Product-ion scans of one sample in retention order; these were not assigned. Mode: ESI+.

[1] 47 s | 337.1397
116.0708 307
129.1028 347
139.0643 333
181.0474 320
204.1298 307
211.0855 307
226.1584 933
241.0574 307
247.1335 307
249.1626 933
267.0652 333
272.1765 1000
319.1896 320
331.7039 360

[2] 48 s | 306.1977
102.0574 76
129.0675 135
132.1018 428
147.0770 874
155.1154 74
157.0586 81
173.1270 107
175.0716 1000
219.1330 554
220.1319 105
229.1158 94
260.1546 107
270.1436 109
288.1537 201

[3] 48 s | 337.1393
105.0304 410
115.0475 426
116.0692 393
129.1054 459
152.0925 377
156.0387 377
175.1199 492
188.1492 393
226.1542 820
233.0127 393
249.1635 1000
266.9936 459
272.1713 984
272.2088 475

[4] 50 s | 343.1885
95.0829 67
105.0323 461
163.0754 1000
164.0777 200
185.0826 75
227.1438 136
249.1913 64
261.7820 81
310.2444 67
326.9697 64
327.1351 64
340.7160 67
341.1545 96
341.2037 70

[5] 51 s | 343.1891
95.0597 76
105.0329 486
106.0396 91
145.9232 66
163.0763 1000
164.0770 202
183.0918 66
227.1648 66
267.2634 69
319.6942 69
323.1376 85
328.2365 73
340.1584 73
340.1951 91

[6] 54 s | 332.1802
105.0339 202
106.0387 33
123.0429 33
127.0180 31
149.0592 1000
150.0627 105
153.0565 31
189.0777 31
197.1315 30
198.1294 31
217.0930 29
231.1198 33
269.0739 34
296.1681 34

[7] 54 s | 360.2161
105.0331 210
106.0361 43
119.0876 48
123.0495 43
131.0676 39
138.0253 39
149.0648 41
153.0972 43
163.0753 1000
164.0783 114
185.1639 47
203.0687 41
266.8833 45
271.9910 41

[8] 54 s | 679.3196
217.0696 60
336.1221 60
337.0158 60
337.1055 737
338.1057 134
339.1098 96
365.1356 1000
366.1410 512
428.4914 63
435.0813 82
453.0172 66
470.5690 71
482.1644 60
536.1040 66

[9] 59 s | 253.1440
91.0531 84
103.0528 117
120.0797 231
147.0461 66
150.0934 66
163.0750 104
166.0862 1000
167.0868 112
167.1123 76
168.0337 79
207.1123 297
233.0871 69
235.1144 114
251.1293 135

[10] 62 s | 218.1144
93.0312 392
97.0669 342
115.0368 354
118.0610 329
128.0666 329
130.0679 354
132.0634 443
145.0757 987
155.0617 329
159.0535 379
166.1087 342
174.1034 1000
183.1025 405
209.0365 379

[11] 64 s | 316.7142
105.0334 176
106.0359 30
118.9227 29
143.0813 30
148.0009 44
149.0600 1000
150.0639 120
151.0655 90
246.0437 32
249.1160 33
262.0620 32
267.8423 32
307.6966 33
311.1837 34

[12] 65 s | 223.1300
93.0676 142
103.0539 140
105.0342 66
120.0803 723
121.0816 184
136.0746 68
158.0395 66
166.0854 1000
167.0909 104
177.1013 258
178.1124 96
178.9959 66
205.1113 68
221.0334 71

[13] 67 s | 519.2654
115.0561 55
118.0659 127
131.0723 39
132.0813 104
133.0854 47
144.0801 89
146.0605 503
147.0611 63
159.0894 74
170.0583 75
188.0704 920
189.0733 152
205.0974 1000
206.1003 129

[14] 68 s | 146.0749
89.0381 127
91.0532 124
92.0539 67
98.0214 72
99.0853 65
115.0504 134
116.0580 85
117.0565 368
118.0646 1000
119.0695 162
134.0413 62
143.0713 104
144.0472 99
144.0813 784

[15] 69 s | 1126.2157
118.0653 41
132.0813 46
144.0795 75
146.0595 192
159.0900 100
187.9857 33
188.0700 972
189.0750 138
205.0964 1000
206.0999 127
207.1033 36
789.9864 63
922.0112 625
923.0176 135

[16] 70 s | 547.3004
118.0655 64
144.0823 80
146.0600 344
147.0614 61
159.0931 107
163.0837 55
188.0698 1000
189.0745 126
205.0974 941
206.0994 209
261.1349 37
337.1049 87
338.1079 48
365.1308 37

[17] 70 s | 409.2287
115.0539 78
118.0659 222
132.0789 154
143.0718 74
144.0794 263
146.0595 794
147.0623 99
159.0901 86
170.0595 58
188.0706 710
189.0754 95
190.0756 72
205.0964 1000
206.1001 160

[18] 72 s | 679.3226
133.0853 63
149.0599 55
163.0808 58
337.1042 362
338.1094 197
339.1068 60
365.1346 1000
365.1811 79
366.1343 375
367.1313 76
369.2259 58
479.5657 58
493.1013 58
675.8088 63

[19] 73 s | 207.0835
91.0539 40
115.0535 150
117.0565 153
118.0645 137
130.0643 37
132.0808 46
133.0822 35
143.0714 71
144.0797 134
146.0607 402
147.0638 48
159.0902 48
188.0705 1000
189.0744 136

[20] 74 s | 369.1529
118.0678 722
127.0561 722
138.0533 583
142.9791 833
158.0821 556
185.0530 806
192.9662 667
207.0615 639
233.0822 1000
252.1032 556
326.1973 722
332.1294 694
351.1408 583
363.2330 611

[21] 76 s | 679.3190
114.0558 72
120.0006 78
151.0302 58
194.9905 61
205.0926 72
249.1003 64
257.0075 67
278.0116 61
337.1048 717
338.1089 217
365.1341 1000
366.1403 206
367.1345 100
600.2651 64

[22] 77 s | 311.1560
121.0429 346
139.0499 1000
140.0534 308
149.0588 769
163.0751 308
182.0789 513
204.0474 308
245.0593 308
269.0021 320
289.0597 308
293.1139 487
302.1554 346
303.0928 346
309.1611 513

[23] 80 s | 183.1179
97.9683 486
98.0331 333
103.0529 333
107.0511 583
109.0455 403
113.9650 361
122.9613 431
123.0810 347
125.0581 528
141.0574 361
141.9596 861
155.1111 403
165.0572 389
181.0849 1000

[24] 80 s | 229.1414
103.0791 98
116.0686 87
118.0856 442
135.9448 72
138.0922 78
149.0597 223
150.0593 72
150.0788 72
163.9377 84
183.1134 1000
184.1173 113
193.1651 84
197.0784 75
211.1057 81

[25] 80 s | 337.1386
102.0280 839
105.0321 807
120.0803 968
144.1059 807
172.0759 807
219.0573 807
222.0841 839
223.1177 839
249.8415 1000
265.0220 936
276.1252 807
281.1067 807
288.9514 936
291.0881 839

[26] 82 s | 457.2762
110.0758 53
118.0867 246
143.1100 64
183.1142 233
188.0621 53
189.0942 53
229.1177 1000
230.1188 291
287.1260 58
297.0439 82
299.0908 73
375.2257 58
379.1452 62
454.6863 55

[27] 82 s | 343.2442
105.0329 125
127.1121 11
163.0747 130
164.0793 34
165.0828 13
181.0839 15
182.0896 16
183.0637 11
183.0991 1000
184.1017 100
185.1014 20
203.0943 11
203.9907 11
245.0656 11

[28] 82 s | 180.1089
98.0154 114
107.0841 140
109.0408 195
122.0305 96
125.0933 206
141.0216 125
141.9579 202
143.1070 379
144.1060 92
148.0470 92
155.1163 136
160.0583 99
162.0788 191
171.0858 1000

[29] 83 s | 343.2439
105.0330 63
163.0757 160
164.0773 14
183.0999 1000
184.1025 125
230.1143 14

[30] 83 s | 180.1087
91.0310 123
97.1022 109
109.0388 137
125.0922 180
135.0769 142
143.1060 905
143.9007 123
144.1092 161
155.0374 133
155.0766 133
157.0389 128
159.0862 128
171.0859 1000
173.0803 213

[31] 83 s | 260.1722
125.0930 95
130.0476 64
143.1057 157
144.0598 87
162.0788 186
171.0878 136
180.0898 1000
181.0561 83
181.0962 87
199.0630 110
217.0716 76
242.0196 72
243.0282 81
258.2479 64

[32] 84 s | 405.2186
125.0974 96
181.0579 61
199.0616 88
213.0690 59
217.0756 101
245.0690 1000
246.0740 144
263.0812 269
293.1068 70
326.1364 59
341.1644 63
342.1602 59
359.1746 127
360.1777 133

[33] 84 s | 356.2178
84.0354 572
88.9912 572
125.0983 1000
143.1028 596
172.1047 572
179.9923 691
183.1022 810
191.0624 596
252.1254 572
254.0993 596
255.0658 572
295.1869 596
311.1734 858
337.1546 715

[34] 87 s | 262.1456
115.0564 136
117.0563 252
130.0639 97
132.0787 285
132.1024 269
133.0853 113
142.0600 97
144.0796 269
150.0520 194
159.0910 450
170.0582 142
244.1190 120
245.0917 1000
246.0945 172

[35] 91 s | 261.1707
86.0597 55
130.0504 218
132.1016 1000
133.1030 80
143.1063 86
146.0602 53
170.0605 55
170.1148 88
198.1116 536
217.0813 71
244.1193 347
245.0620 61
245.0896 84
245.1206 141

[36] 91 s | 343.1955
105.0333 664
106.0381 107
163.0758 1000
164.0773 181
165.0138 71
165.0856 74
183.0981 252
183.1214 68
193.1624 68
223.1076 68
227.0690 71
313.1934 74
341.1678 68
341.2596 87

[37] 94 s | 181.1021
99.0398 590
121.0411 385
123.0076 487
123.0780 539
124.9959 692
138.0627 564
147.0736 641
152.9521 564
155.0668 1000
163.0784 487
163.1114 590
165.0899 718
169.0508 564
179.0694 564

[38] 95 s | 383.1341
120.9522 714
130.0658 857
137.0320 686
139.0551 686
169.0172 686
181.0888 971
183.1107 686
185.0437 657
223.0899 886
305.0692 714
363.1574 686
367.1354 714
377.1965 714
380.2146 1000

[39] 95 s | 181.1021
90.9963 466
97.9723 689
102.0281 431
119.0460 466
121.0485 414
123.0428 397
125.0635 466
133.9769 414
135.0400 431
141.0847 603
141.9584 1000
158.9659 431
159.9684 586
165.0859 534

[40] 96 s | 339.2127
119.0508 39
179.0676 33
181.0836 1000
182.0862 99
183.0953 70
184.1016 34
200.0850 43
225.0394 37
251.1382 37
257.0842 33
279.0240 33
321.1074 146
322.1051 54
337.1041 505

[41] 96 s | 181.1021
97.9692 637
113.9654 325
118.0464 338
120.0268 338
133.0235 313
137.0565 388
140.0557 300
141.0906 300
141.9557 1000
145.0185 375
147.0013 350
165.0940 300
171.0993 313
175.0569 313

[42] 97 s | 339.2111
137.0599 50
149.0551 43
153.0210 43
163.0768 60
163.9021 45
181.0834 573
182.0854 50
183.0964 99
215.0559 45
321.1127 76
322.1103 48
334.9458 54
337.1043 1000
337.1972 52

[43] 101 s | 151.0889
90.0278 96
91.0304 77
95.0462 61
105.0336 138
107.0841 154
110.0028 61
132.0050 71
149.0593 1000

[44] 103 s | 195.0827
104.0402 619
105.0331 1000
110.0099 643
110.0360 548
119.0311 476
123.0421 476
131.0858 619
151.0742 500
158.0620 476
167.1096 476
169.0455 500
175.0436 595
176.9878 667
187.0272 476

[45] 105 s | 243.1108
140.0476 445
155.0702 1000
156.0753 201
165.0546 312
166.0579 153
173.0847 146
181.0485 620
182.0530 230
193.0477 471
194.0502 149
195.0665 214
197.0824 315
207.0645 240
225.0750 322

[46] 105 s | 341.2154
105.0341 407
156.0772 582
160.9903 93
163.0742 1000
182.0521 97
183.1241 97
257.0649 97
262.0589 101
269.1456 168
279.1551 108
305.1698 131
312.1351 108
323.1628 168
339.1136 216

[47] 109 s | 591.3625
116.0627 58
139.0408 52
248.0845 46
249.1557 1000
250.1595 183
289.0831 50
337.1068 87
365.1322 207
435.6783 50
560.8658 62
565.2347 48
572.7664 68
578.7587 64
582.0159 54

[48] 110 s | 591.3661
78.0191 46
130.0883 49
215.1229 47
233.0795 49
249.1570 1000
250.1630 166
251.1632 58
253.0543 46
255.0572 44
290.1356 44
337.1032 66
365.1368 151
429.9659 49
518.2452 55

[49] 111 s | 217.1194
98.0981 73
99.0462 84
103.0548 64
115.0558 67
125.0970 70
128.0492 134
143.0705 240
144.0806 1000
145.0823 87
165.0546 73
173.1034 70
177.9308 70
183.0986 70
199.1045 73

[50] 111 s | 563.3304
91.0512 77
149.0599 106
249.1557 1000
250.1596 172
298.0805 66
337.1007 161
338.1118 74
365.1360 127
399.1154 79
413.2080 79
441.8927 66
491.4602 74
495.4840 79
561.2287 71

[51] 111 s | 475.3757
145.1101 79
163.0758 76
216.0951 76
218.0990 76
249.1553 1000
250.1626 89
251.1097 85
289.0393 79
317.1255 82
330.1016 79
336.1840 146
410.6978 82
428.1456 85
465.5403 82

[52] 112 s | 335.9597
110.0706 750
150.0654 714
151.0656 447
160.0808 447
185.0800 500
193.0988 714
253.1004 500
270.1408 518
308.1712 500
319.0418 482
331.6737 1000
331.9167 518
333.1754 679
334.1491 482

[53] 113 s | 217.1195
103.0528 92
115.0572 63
116.0606 60
117.0538 113
128.0495 157
130.0629 92
143.0746 154
144.0807 1000
145.0826 215
155.0691 60
165.0917 60
177.0672 71
187.0435 65
197.0811 71

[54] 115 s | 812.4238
110.0721 1000
169.0895 329
195.0905 583
233.1252 342
266.0459 367
401.1359 342
411.1816 329
431.2286 456
450.0976 329
459.1956 392
510.1319 354
660.8051 418
695.2946 342
809.3411 329

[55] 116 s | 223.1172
93.0466 600
94.0659 800
114.9516 600
116.0714 771
119.0138 628
120.0790 571
134.0942 628
149.0988 714
162.0440 686
165.0981 657
165.1262 657
181.0903 600
205.0875 1000
209.0954 800

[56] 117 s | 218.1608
99.0435 56
108.0578 29
123.0853 28
127.0787 44
138.0977 35
155.1050 144
161.1317 29
165.0913 105
167.1204 29
183.1012 1000
184.1045 149
185.1113 44
194.8324 32
201.1083 77

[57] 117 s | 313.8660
105.0334 211
106.0353 51
110.0695 53
121.0616 40
129.0998 112
149.0594 1000
150.0670 60
196.0860 40
214.0832 42
221.0887 60
223.0928 48
239.1812 40
281.1135 40
312.1876 54

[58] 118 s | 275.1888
111.0797 1000
112.0843 133
128.1068 164
129.0660 324
130.0499 389
147.0757 638
157.0788 123
162.0415 85
173.0545 89
202.0856 123
211.1452 94
239.1364 174
240.1267 302
257.1502 606

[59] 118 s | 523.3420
110.0716 342
129.1018 1000
131.1064 208
139.0480 217
219.1516 217
226.1543 367
251.0793 225
255.0986 250
303.0815 467
317.1256 333
337.1061 292
338.1128 275
348.0812 292
463.4450 258

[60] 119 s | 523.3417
129.1020 317
151.0389 194
169.0584 180
224.0380 194
226.1554 460
227.1596 245
303.0832 1000
347.0950 187
408.2098 317
435.1268 460
460.6922 187
479.0911 266
481.4746 201
507.4880 194

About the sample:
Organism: Homo sapiens
MS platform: maXis
Sample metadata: material: skin swab
Dataset: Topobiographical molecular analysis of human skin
